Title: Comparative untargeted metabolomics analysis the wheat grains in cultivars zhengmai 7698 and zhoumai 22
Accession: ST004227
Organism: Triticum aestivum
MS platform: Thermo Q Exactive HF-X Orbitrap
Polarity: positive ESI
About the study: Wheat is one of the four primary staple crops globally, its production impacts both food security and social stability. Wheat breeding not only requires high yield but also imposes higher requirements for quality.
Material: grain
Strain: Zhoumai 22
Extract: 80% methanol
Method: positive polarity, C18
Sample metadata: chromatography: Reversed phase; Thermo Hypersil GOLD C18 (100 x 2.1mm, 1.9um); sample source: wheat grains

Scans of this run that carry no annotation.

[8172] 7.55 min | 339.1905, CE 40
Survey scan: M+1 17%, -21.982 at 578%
62.9825 5.0,
103.9845 0.6,
213.9735 3.9,
269.1136 1.8,
300.9699 1.0,
321.1807 6.1,
322.1822 0.5,
339.1906 100.0

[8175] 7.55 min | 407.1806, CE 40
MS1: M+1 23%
62.9824 4.2,
81.0703 3.7,
83.0503 1.9,
86.0967 5.2,
90.9768 4.8,
95.0856 2.2,
119.0852 3.3,
135.0028 2.2,
269.1109 2.6,
300.9784 4.3,
321.1781 6.1,
321.2232 2.7,
333.1747 3.3,
339.1908 95.5,
340.1938 8.0,
341.2522 3.0,
407.1814 100.0

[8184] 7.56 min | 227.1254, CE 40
90.9770 100.0,
158.9642 19.1,
227.1255 20.3

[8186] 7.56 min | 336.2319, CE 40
81.0191 26.9,
94.0268 14.8,
136.0733 4.7,
150.0897 5.4,
164.1051 5.7,
193.1436 6.7,
207.1600 4.2,
208.1307 3.8,
215.9159 12.1,
222.1461 6.3,
234.1465 55.6,
236.1609 5.6,
248.1622 100.0,
249.1648 5.8,
262.1776 25.4,
276.1935 12.8,
290.2101 7.5,
318.2403 17.9

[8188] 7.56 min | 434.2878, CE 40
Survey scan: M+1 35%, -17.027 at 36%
63.9539 1.2,
76.9253 1.1,
90.9772 1.6,
216.9520 4.5,
216.9783 5.6,
243.1769 1.4,
300.9455 2.7,
300.9814 2.5,
402.2615 47.4,
403.2617 5.3,
434.2895 100.0

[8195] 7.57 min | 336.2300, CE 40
81.0190 34.7,
94.0268 18.5,
136.0732 7.5,
164.1044 7.2,
179.1278 8.4,
193.1441 6.1,
207.1597 6.4,
208.1316 6.9,
222.1461 8.5,
234.1464 97.4,
235.1503 6.8,
248.1620 100.0,
249.1656 7.0,
262.1778 25.7,
276.1935 16.4,
290.2083 16.7,
300.9768 7.9,
318.2408 23.6

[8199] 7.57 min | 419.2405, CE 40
81.0701 3.2,
86.0969 4.8,
90.9771 31.2,
137.0596 6.8,
163.0157 3.3,
220.9347 8.5,
239.1248 8.9,
282.9051 14.6,
288.9223 5.9,
300.9158 3.0,
300.9715 4.0,
317.1724 100.0,
318.1759 6.6,
319.1945 2.9,
335.1864 4.6,
337.2064 3.2,
350.8919 23.3,
419.2411 61.1

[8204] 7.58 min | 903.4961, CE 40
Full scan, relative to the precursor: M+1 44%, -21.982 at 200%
124.9376 5.8,
142.9481 2.9,
268.9796 4.9,
286.9902 100.0,
300.9664 4.1,
305.0015 6.0,
325.2109 2.0,
461.2048 8.9,
903.4960 44.9

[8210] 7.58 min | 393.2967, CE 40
217.4492 100.0,
377.7596 40.6

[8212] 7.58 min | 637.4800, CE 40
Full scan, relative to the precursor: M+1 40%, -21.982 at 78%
51.0737 3.1,
55.9452 2.7,
64.9311 2.6,
300.9599 10.8,
341.6871 3.2,
530.8845 3.3,
637.4821 100.0

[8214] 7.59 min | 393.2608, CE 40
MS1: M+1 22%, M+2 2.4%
214.7643 3.7,
214.7895 0.8,
300.9698 0.9,
377.7610 1.4,
393.2593 100.0

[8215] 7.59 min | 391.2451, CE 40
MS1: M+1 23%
149.0235 0.8,
300.9777 0.7,
391.2451 100.0

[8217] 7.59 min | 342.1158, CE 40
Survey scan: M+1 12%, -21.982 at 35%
57.0704 1.2,
62.9823 1.9,
81.0703 0.7,
90.9768 0.6,
181.0495 1.5,
216.0723 1.1,
216.0924 2.4,
216.1135 2.0,
216.1393 1.0,
283.2648 0.8,
300.9492 0.9,
300.9807 0.8,
324.1981 2.0,
328.1869 2.1,
342.1156 100.0

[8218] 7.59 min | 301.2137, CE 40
60.0449 63.7,
245.0768 63.1,
283.2821 100.0

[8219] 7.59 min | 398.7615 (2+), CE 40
56.9656 16.0,
64.9781 10.7,
71.0736 7.8,
86.0970 51.4,
125.0000 17.3,
163.0157 20.4,
184.0741 7.9,
215.2069 10.9,
262.9228 10.6,
313.2059 14.0,
319.1944 77.1,
320.1983 13.5,
321.2102 28.8,
337.2052 53.3,
338.2082 11.6,
339.2212 42.0,
478.3292 100.0,
479.3317 16.2

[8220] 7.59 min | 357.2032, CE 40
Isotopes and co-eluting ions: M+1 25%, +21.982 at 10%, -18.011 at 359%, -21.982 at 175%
62.9823 3.3,
73.0473 5.5,
75.0438 1.4,
90.9771 63.9,
91.0575 4.9,
135.1297 1.5,
213.9316 4.0,
213.9572 24.1,
220.9347 44.5,
270.9768 3.0,
288.9222 48.7,
300.9618 6.2,
339.1581 2.6,
357.2016 100.0

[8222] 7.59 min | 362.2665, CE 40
56.9655 2.2,
69.0704 1.4,
70.0658 1.7,
90.9771 33.8,
158.9642 17.3,
215.1102 7.4,
215.1355 2.1,
226.9516 13.6,
253.0747 5.5,
271.0855 1.5,
279.0549 2.8,
297.0654 4.7,
300.9489 2.1,
300.9866 1.3,
331.1584 1.3,
345.2425 2.3,
349.1701 3.3,
362.2680 100.0

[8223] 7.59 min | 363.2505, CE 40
56.9653 3.6,
84.9597 3.2,
90.9772 49.1,
131.0372 4.0,
158.9641 25.7,
191.1074 4.6,
215.1167 4.7,
215.1230 4.4,
226.9518 19.3,
253.0747 12.1,
271.0846 2.8,
279.0525 4.2,
297.0641 9.5,
331.1555 3.3,
336.2221 5.0,
345.2432 6.0,
349.1700 6.6,
363.2499 100.0

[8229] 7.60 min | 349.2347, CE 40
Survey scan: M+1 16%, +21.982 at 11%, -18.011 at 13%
56.9655 3.2,
67.0753 0.6,
72.0812 0.7,
81.0701 1.1,
82.9454 1.6,
95.0847 0.8,
110.9754 1.6,
128.9858 1.6,
179.1431 0.7,
233.0324 0.6,
300.9694 1.7,
317.1757 9.0,
317.2107 2.1,
318.2404 1.6,
319.0638 0.8,
335.1894 18.2,
336.1908 1.1,
349.2342 100.0

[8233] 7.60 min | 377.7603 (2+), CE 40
56.9655 8.1,
57.0706 6.0,
62.5263 4.0,
81.0701 3.7,
85.0291 3.5,
95.0860 3.5,
97.0286 6.4,
98.9757 9.3,
140.0232 2.8,
158.9968 5.6,
283.1942 8.4,
300.9396 4.3,
300.9814 9.8,
354.2316 5.1,
364.1786 6.4,
377.7607 100.0,
398.2764 3.5,
710.0327 3.6

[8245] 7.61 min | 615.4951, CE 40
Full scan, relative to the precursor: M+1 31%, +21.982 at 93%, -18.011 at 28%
64.9782 3.1,
67.0550 4.6,
69.0703 3.3,
81.0701 5.4,
95.0855 2.9,
95.1333 2.8,
300.9605 9.2,
301.0190 2.8,
615.4925 100.0

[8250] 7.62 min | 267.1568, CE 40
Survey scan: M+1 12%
52.0157 0.8,
55.0549 1.4,
67.0549 1.0,
67.0953 0.8,
81.0699 0.9,
84.9600 1.0,
95.0858 1.9,
98.9844 1.7,
99.0115 0.9,
107.0497 1.1,
109.1016 1.3,
136.0618 2.5,
199.7709 0.7,
235.1702 1.1,
249.1856 1.2,
267.1568 100.0

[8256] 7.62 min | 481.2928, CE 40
64.9780 20.1,
84.9606 16.3,
90.9771 32.5,
119.0856 33.4,
187.0383 18.4,
188.0448 82.7,
189.0524 25.1,
201.0071 14.8,
205.1910 17.8,
213.8980 31.4,
213.9392 100.0,
213.9753 26.2,
300.9675 28.1,
315.2297 21.5,
350.8910 20.3,
449.3377 29.4,
457.7276 19.7,
463.2851 26.3

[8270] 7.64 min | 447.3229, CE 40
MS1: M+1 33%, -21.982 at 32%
64.9782 0.7,
73.0474 1.1,
90.9775 1.1,
167.0575 0.9,
216.2752 7.6,
242.9240 0.9,
300.9573 1.9,
318.2409 3.2,
361.0235 0.7,
447.3276 100.0

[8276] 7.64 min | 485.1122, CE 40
53.8997 3.0,
53.9021 2.7,
53.9230 4.0,
53.9266 8.6,
53.9299 5.6,
62.9822 7.7,
90.9765 2.8,
182.9640 11.4,
184.0711 2.2,
213.8270 7.8,
213.8528 26.7,
288.9201 2.1,
300.9694 9.3,
314.3836 2.2,
452.3562 7.5,
453.3686 11.9,
471.3799 2.9,
485.1107 100.0

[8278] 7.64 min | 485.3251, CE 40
53.8998 13.6,
53.9022 17.0,
53.9231 28.1,
53.9268 65.3,
53.9300 30.3,
62.9825 67.7,
65.0284 13.7,
90.9776 20.7,
133.0666 14.7,
149.9254 16.1,
182.9645 81.4,
213.8289 15.5,
213.8639 27.5,
213.9022 88.8,
213.9405 68.2,
300.9683 49.2,
453.3695 100.0

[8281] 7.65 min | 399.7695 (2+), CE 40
56.9656 22.5,
71.0735 9.5,
86.0970 53.1,
125.0001 20.8,
163.0157 21.9,
184.0734 7.2,
313.2048 15.6,
319.1945 13.9,
320.1988 14.5,
321.2105 57.4,
322.2136 11.6,
337.2043 11.0,
338.2086 10.4,
339.2209 100.0,
340.2235 15.8,
353.2374 8.3,
478.3295 90.4,
479.3328 30.7

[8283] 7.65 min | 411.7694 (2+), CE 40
69.0706 20.9,
81.0705 22.7,
86.0970 69.7,
95.0860 20.4,
97.0653 62.5,
109.0651 67.1,
124.9997 23.5,
163.0154 27.7,
217.4398 32.6,
319.1945 100.0,
320.1966 21.1,
321.2101 48.2,
337.2046 74.6,
339.2209 76.3,
352.2167 22.3,
380.2112 37.4,
502.3291 66.6,
504.3446 72.9

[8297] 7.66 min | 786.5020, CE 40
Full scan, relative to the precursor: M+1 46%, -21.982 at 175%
60.0813 4.4,
71.0737 2.8,
86.0970 24.1,
87.1001 3.8,
124.9378 37.5,
124.9999 18.5,
142.9483 7.1,
184.0735 100.0,
185.0771 17.5,
186.0783 5.7,
198.9747 3.7,
300.9458 3.1,
300.9850 3.3,
461.2039 49.0,
462.2077 5.2,
463.2188 30.0,
786.4940 44.8

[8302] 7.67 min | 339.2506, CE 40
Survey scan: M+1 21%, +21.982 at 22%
62.9824 1.3,
216.1166 2.8,
300.9681 0.7,
321.1799 2.3,
339.2522 100.0

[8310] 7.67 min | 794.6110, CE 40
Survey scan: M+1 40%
107.8800 3.6,
181.0640 3.1,
195.0025 5.0,
198.9751 3.4,
214.9257 3.0,
289.7488 3.4,
300.9702 19.6,
316.3139 3.6,
457.2314 4.4,
710.5734 3.7,
794.6164 100.0

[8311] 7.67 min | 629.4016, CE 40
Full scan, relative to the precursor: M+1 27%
50.9447 3.0,
55.0549 2.9,
63.0898 3.3,
90.9772 4.7,
150.1594 3.3,
245.7407 3.1,
288.9194 3.7,
300.9045 3.6,
300.9744 10.1,
326.3765 3.3,
629.3995 100.0

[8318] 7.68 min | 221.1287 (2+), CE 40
58.0659 19.6,
90.9771 47.8,
138.0914 1.0,
148.0754 1.2,
160.0751 1.2,
215.4751 1.5,
215.5020 1.2,
221.1287 100.0

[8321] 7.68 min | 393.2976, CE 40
64.9778 21.7,
157.1014 17.9,
216.0412 100.0,
300.9712 27.0,
324.8922 26.0,
377.7603 77.5,
378.2604 23.0

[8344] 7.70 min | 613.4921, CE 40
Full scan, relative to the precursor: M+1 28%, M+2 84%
71.9766 24.3,
104.0480 24.3,
146.1230 24.2,
203.0524 24.9,
252.2643 29.6,
300.9498 54.7,
300.9872 41.5,
301.0052 28.2,
318.2398 100.0,
613.4871 48.4

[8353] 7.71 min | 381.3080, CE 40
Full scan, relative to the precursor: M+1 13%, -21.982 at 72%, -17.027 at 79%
56.9656 4.4,
84.9603 6.1,
215.0998 13.3,
224.0967 2.4,
242.1064 5.5,
243.1109 4.4,
280.1595 2.5,
281.1623 9.4,
318.2105 6.8,
333.1924 3.0,
334.2054 5.9,
335.2094 21.3,
336.2203 20.3,
352.2148 5.7,
353.2194 39.8,
354.2290 5.7,
364.2162 9.6,
381.3084 100.0

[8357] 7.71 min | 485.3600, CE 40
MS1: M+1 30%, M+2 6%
53.9232 0.7,
53.9269 3.2,
53.9302 1.9,
64.9784 0.7,
116.0417 0.7,
182.9644 0.9,
216.0085 2.4,
216.0350 4.7,
218.7518 0.8,
300.9574 1.9,
453.3716 6.1,
466.7811 0.8,
471.3795 1.2,
485.3652 100.0

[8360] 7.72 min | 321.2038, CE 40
56.9653 13.2,
300.9570 14.5,
321.2068 100.0

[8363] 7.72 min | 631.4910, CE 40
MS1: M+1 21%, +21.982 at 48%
51.0721 2.7,
67.0547 3.5,
300.9682 17.7,
421.9299 2.8,
585.5330 3.1,
631.4916 100.0

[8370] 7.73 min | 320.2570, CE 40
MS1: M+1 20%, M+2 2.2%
54.2862 14.8,
56.9654 19.7,
57.5313 11.6,
62.3914 14.6,
62.3945 16.9,
73.3736 14.7,
107.3760 14.8,
182.6173 13.7,
191.4258 13.8,
215.3565 100.0,
215.3831 52.5,
300.9549 42.9,
300.9900 13.9

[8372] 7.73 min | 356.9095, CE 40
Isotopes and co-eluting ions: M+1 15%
56.9654 3.0,
73.0474 15.5,
74.0605 4.0,
84.9601 3.1,
86.0607 2.9,
90.9771 100.0,
91.0579 12.9,
93.0542 3.1,
215.0654 25.2,
220.9348 63.6,
270.9775 4.4,
287.0081 7.6,
288.9222 66.8,
300.9732 5.6,
325.1681 4.1,
340.2874 3.1,
343.1785 4.3,
349.3288 2.4

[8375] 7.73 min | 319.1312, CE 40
60.0451 55.9,
319.1332 100.0

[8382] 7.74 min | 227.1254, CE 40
90.9771 100.0,
158.9642 18.3,
227.1259 19.5

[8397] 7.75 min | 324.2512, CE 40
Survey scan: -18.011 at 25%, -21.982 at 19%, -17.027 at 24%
176.1067 100.0,
324.2512 4.4

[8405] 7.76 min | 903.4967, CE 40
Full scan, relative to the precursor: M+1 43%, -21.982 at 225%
124.9373 5.1,
142.9479 2.9,
268.9803 5.9,
286.9903 100.0,
287.9932 2.1,
300.9725 2.8,
305.0010 3.6,
461.2015 7.9,
903.4964 41.4

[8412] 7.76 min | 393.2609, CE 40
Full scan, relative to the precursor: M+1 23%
64.9779 0.6,
215.1057 2.1,
215.1323 1.1,
324.8900 0.6,
377.7610 2.2,
393.2580 100.0

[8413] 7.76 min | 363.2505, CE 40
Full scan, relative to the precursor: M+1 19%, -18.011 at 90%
56.9654 0.8,
84.9600 1.3,
90.9770 22.6,
158.9640 11.6,
165.0520 3.8,
217.9290 3.3,
226.9515 9.0,
244.1404 0.6,
297.0649 1.0,
300.9649 0.9,
318.2124 1.9,
336.2178 4.9,
345.2387 1.0,
349.1670 0.8,
363.2500 100.0

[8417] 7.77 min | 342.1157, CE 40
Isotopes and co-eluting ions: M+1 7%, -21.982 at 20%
56.9655 0.8,
57.0707 1.1,
62.9825 0.6,
82.9454 0.7,
90.9771 1.2,
166.8626 0.6,
181.0500 1.3,
193.1675 0.7,
229.2487 0.6,
293.1793 1.5,
300.9786 1.3,
311.1895 4.1,
328.1879 1.7,
329.1992 2.9,
342.1161 100.0

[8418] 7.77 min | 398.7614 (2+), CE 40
56.9655 14.9,
64.9781 10.1,
71.0736 7.6,
86.0969 48.8,
124.9997 14.8,
163.0152 18.7,
200.2009 16.5,
215.4388 13.0,
262.9224 12.4,
313.2051 13.1,
319.1942 71.4,
320.1979 12.9,
321.2099 27.5,
337.2049 53.0,
338.2082 9.6,
339.2206 43.4,
478.3288 100.0,
479.3315 17.0

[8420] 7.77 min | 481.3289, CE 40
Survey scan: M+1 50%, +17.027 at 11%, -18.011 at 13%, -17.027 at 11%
51.9670 1.1,
80.9482 1.4,
84.9599 1.4,
85.0600 1.2,
90.9772 2.7,
282.9054 2.4,
300.9150 1.8,
300.9717 3.6,
449.3394 12.6,
467.3441 1.7,
481.3335 100.0

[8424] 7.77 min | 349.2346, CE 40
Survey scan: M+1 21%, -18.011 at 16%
56.9654 3.5,
82.9454 1.7,
84.9602 1.9,
110.9755 2.9,
123.0798 1.0,
128.9860 2.0,
209.1145 1.4,
218.0681 1.7,
218.0882 2.9,
218.1085 1.5,
285.1581 1.8,
300.9484 1.9,
317.1789 10.2,
317.2097 5.7,
318.2120 1.7,
335.1972 21.9,
336.2195 5.1,
349.2330 100.0

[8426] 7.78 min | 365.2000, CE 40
56.9641 7.3,
56.9678 3.2,
110.9737 2.6,
165.0897 2.4,
203.0523 2.5,
214.2157 4.0,
214.2417 4.8,
237.0790 3.2,
239.0946 2.3,
300.9620 2.4,
315.1623 2.4,
333.1736 46.8,
334.1726 4.6,
337.2269 2.4,
347.2576 11.9,
351.1843 100.0,
352.1848 10.4,
365.2039 8.8

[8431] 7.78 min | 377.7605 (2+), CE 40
56.9655 9.2,
57.0707 18.7,
71.0862 9.7,
85.1019 6.2,
95.0858 3.2,
97.0287 6.4,
98.9759 6.9,
111.0443 6.6,
158.9963 5.6,
215.9404 9.4,
215.9670 3.8,
283.1940 7.2,
300.9504 3.2,
313.2142 6.1,
345.2404 16.4,
346.2424 3.9,
354.2312 3.8,
377.7607 100.0

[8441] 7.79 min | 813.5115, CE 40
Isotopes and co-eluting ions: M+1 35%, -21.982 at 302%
62.9825 10.0,
86.0970 22.0,
104.9921 10.0,
107.0466 4.5,
125.0000 19.3,
135.8509 3.7,
160.9830 5.0,
184.0737 100.0,
185.0771 11.4,
269.0235 3.9,
279.0452 11.1,
300.9614 35.8,
433.7648 4.1,
709.6213 11.5,
813.5064 68.2

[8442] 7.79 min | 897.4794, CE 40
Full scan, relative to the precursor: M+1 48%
136.9312 72.8,
154.9420 54.5,
172.9530 54.9,
218.0972 52.4,
218.1201 40.3,
242.9517 13.4,
286.9893 33.0,
298.9845 42.8,
300.9639 68.9,
316.9954 20.8,
319.1941 67.4,
337.2054 55.7,
443.7967 14.4,
473.1995 19.2,
579.0897 17.0,
897.4812 100.0

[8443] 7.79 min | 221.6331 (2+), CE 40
51.9255 3.9,
58.0659 54.4,
78.6292 3.1,
86.8217 3.8,
90.9772 100.0,
138.0912 4.5,
218.0334 3.8,
218.0599 5.2,
218.1057 11.7,
218.1439 4.6,
300.9553 6.2,
372.7569 3.6,
404.9741 3.8

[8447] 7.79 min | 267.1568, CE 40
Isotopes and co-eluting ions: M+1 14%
57.0705 1.9,
67.0545 1.0,
69.0703 1.3,
81.0702 1.3,
84.9599 1.2,
90.9771 1.6,
93.0702 1.2,
95.0862 1.5,
107.0487 1.1,
123.1159 1.1,
136.0615 4.0,
250.1870 1.5,
267.1564 100.0

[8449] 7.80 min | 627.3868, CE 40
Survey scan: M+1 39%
265.1570 2.9,
300.9453 5.8,
300.9821 4.3,
333.1725 3.2,
351.1819 4.8,
627.3858 100.0

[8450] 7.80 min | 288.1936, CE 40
90.9770 100.0,
220.9345 65.9,
288.1941 9.8

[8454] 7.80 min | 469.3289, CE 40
54.9492 4.8,
64.9780 7.2,
86.0971 5.4,
90.9770 4.6,
135.0024 5.8,
147.1357 5.3,
213.9615 5.9,
213.9942 16.1,
214.0329 27.0,
214.0711 5.7,
300.9717 9.2,
333.1739 14.3,
351.1815 17.8,
355.1549 6.0,
386.9963 5.4,
401.1613 100.0,
402.1636 14.1,
437.3326 8.7

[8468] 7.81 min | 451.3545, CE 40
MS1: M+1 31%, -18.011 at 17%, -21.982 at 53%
64.9780 3.4,
184.0748 2.4,
214.1141 1.9,
214.1480 7.9,
214.1852 8.1,
214.2209 2.6,
223.1316 1.7,
244.9569 1.5,
300.9591 3.5,
315.1909 3.7,
324.7183 1.5,
333.2029 5.2,
387.2488 4.1,
419.3293 2.3,
442.9017 1.8,
451.3598 100.0

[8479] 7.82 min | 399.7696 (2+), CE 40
56.9655 22.7,
71.0736 8.9,
86.0970 60.4,
125.0000 19.1,
163.0154 22.0,
184.0732 7.3,
313.2048 16.3,
319.1949 20.3,
320.1969 12.9,
321.2103 67.5,
322.2129 11.6,
337.2052 14.7,
338.2084 10.1,
339.2209 100.0,
340.2242 16.3,
353.2367 10.1,
478.3293 96.5,
479.3323 35.6

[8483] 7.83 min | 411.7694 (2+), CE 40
71.0735 14.8,
81.0704 16.5,
86.0969 71.7,
95.0860 14.7,
109.0652 15.6,
125.0000 25.6,
163.0157 31.4,
217.1064 17.7,
319.1942 100.0,
320.1977 18.3,
321.2105 50.4,
337.2049 76.8,
338.2079 14.6,
339.2209 81.0,
502.3289 63.5,
503.3317 19.5,
504.3451 68.5,
505.3472 16.7

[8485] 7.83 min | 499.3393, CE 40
86.0972 2.7,
90.9771 66.3,
95.0859 2.4,
158.9641 29.1,
185.9596 2.6,
226.9518 62.5,
300.9534 11.0,
362.9272 4.2,
467.3228 2.3,
481.3216 2.6,
499.3408 100.0

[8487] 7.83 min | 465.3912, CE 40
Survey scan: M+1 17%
64.9779 3.0,
86.0968 4.0,
125.0001 3.6,
213.9480 3.7,
213.9753 3.2,
214.0102 2.9,
214.0495 15.7,
214.0896 9.9,
214.1226 3.3,
214.1516 3.6,
311.6956 2.9,
339.1882 3.3,
400.9101 3.3,
433.3469 7.7,
436.1359 2.8,
441.7456 2.9,
443.1666 3.5,
465.3898 100.0

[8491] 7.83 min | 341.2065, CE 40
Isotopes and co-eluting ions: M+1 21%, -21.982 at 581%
62.9825 6.4,
90.9769 0.8,
219.7437 0.7,
309.1768 0.8,
323.1959 5.7,
324.1991 0.7,
327.1855 1.7,
341.2064 100.0

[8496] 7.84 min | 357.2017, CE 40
62.9825 8.5,
73.0474 6.8,
90.9772 62.5,
91.0579 7.3,
213.9060 4.9,
213.9318 17.0,
217.0815 5.7,
220.9346 33.6,
257.1145 2.8,
287.0068 5.0,
288.9221 40.2,
293.1804 2.6,
300.9625 6.0,
311.1913 5.0,
321.2592 3.9,
329.0502 3.9,
339.1916 4.9,
357.2012 100.0

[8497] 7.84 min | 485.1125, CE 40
53.8999 3.6,
53.9269 9.7,
53.9302 4.9,
60.9951 1.7,
64.9785 2.6,
90.9773 2.3,
217.0094 13.9,
217.0356 2.8,
268.7325 2.2,
300.9720 3.7,
323.8010 2.1,
364.3424 1.9,
418.2277 2.0,
452.3579 2.4,
453.1756 2.2,
453.3690 8.8,
471.3831 2.4,
485.1130 100.0

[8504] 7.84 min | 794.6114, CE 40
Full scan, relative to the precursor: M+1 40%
86.0969 2.4,
184.0746 2.9,
195.0038 3.3,
198.9758 3.6,
300.9628 6.4,
484.3265 4.6,
585.1493 2.4,
794.6146 100.0

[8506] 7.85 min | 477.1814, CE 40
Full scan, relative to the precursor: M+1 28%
62.9825 7.0,
86.0969 3.3,
90.9771 5.4,
300.9556 2.0,
323.1955 6.7,
341.2065 100.0,
342.2112 4.7,
409.1908 4.4,
447.3250 2.0

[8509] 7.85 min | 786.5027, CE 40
60.0814 4.3,
86.0970 22.4,
87.1002 3.1,
124.9377 25.6,
124.9999 17.7,
142.9480 4.7,
184.0735 100.0,
185.0770 18.2,
186.0780 6.7,
300.9642 3.8,
461.2038 29.5,
462.2054 3.0,
463.2189 22.2,
786.4924 28.9

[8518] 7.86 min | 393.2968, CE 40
216.4421 100.0

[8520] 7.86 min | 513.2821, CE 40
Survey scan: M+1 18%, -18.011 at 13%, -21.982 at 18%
57.0295 52.6,
57.0323 29.9,
64.9781 68.8,
84.9600 39.0,
89.8977 31.9,
90.9771 43.4,
198.1377 31.7,
213.7678 97.3,
300.9549 100.0,
340.0950 34.0,
404.7035 40.9,
467.8035 52.6,
481.3366 37.6,
485.8155 58.8

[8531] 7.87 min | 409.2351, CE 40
62.9825 6.4,
90.9771 4.9,
317.1792 3.1,
323.1963 7.3,
335.1910 2.8,
341.2063 100.0,
342.2090 12.7,
409.2347 5.7
